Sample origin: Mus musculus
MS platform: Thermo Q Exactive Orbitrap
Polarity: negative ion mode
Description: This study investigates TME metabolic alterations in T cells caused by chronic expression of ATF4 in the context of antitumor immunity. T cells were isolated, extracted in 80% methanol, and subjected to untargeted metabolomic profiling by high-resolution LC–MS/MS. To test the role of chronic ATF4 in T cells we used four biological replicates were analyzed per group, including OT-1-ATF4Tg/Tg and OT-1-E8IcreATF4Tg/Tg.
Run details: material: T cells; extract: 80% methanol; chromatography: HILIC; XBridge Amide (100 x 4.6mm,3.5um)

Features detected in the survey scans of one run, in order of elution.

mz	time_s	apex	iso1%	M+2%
124.0403	239	3.2e5	14	-
131.0928	239	1.5e5	-	-
130.0706	239	1.4e5	-	-
146.0459	239	8.8e4	-	-
193.1080	239	6.2e4	-	-
178.0509	239	4.5e4	-	-
121.0222	241	2.4e5	-	-
121.0431	241	1.7e5	-	-
419.1711	241	1.0e5	-	-
356.1035	241	9.8e4	-	-
89.0146	241	8.3e4	-	-
793.5841	241	5.1e4	-	-
156.9942	241	5.1e4	-	-
183.1391	241	3.9e4	-	-
185.0818	242	2.5e5	-	-
187.0976	242	2.1e5	-	-
199.0975	242	1.4e5	-	-
326.1107	242	9.9e4	-	-
221.0817	242	8.7e4	-	-
198.1135	242	5.2e4	-	-
130.1082	242	4.7e4	-	-
61.0204	242	3.1e4	-	-
201.0255	244	1.7e5	-	-
78.0432	244	1.2e5	-	-
282.0254	244	8.6e4	-	-
127.0011	244	7.0e4	-	-
154.0622	244	5.7e4	-	-
141.0921	244	3.8e4	-	-
101.0607	246	2.5e5	-	-
121.0198	246	1.7e5	-	-
98.9667	246	9.1e4	-	-
237.1342	246	6.8e4	-	-
143.0543	246	5.8e4	-	-
82.9544	246	5.5e4	-	-
120.0214	246	5.3e4	-	-
200.1404	246	4.9e4	-	-
121.0565	246	4.0e4	-	-
120.9973	246	3.5e4	-	-
121.0404	247	1.3e5	-	-
88.9361	247	1.3e5	-	-
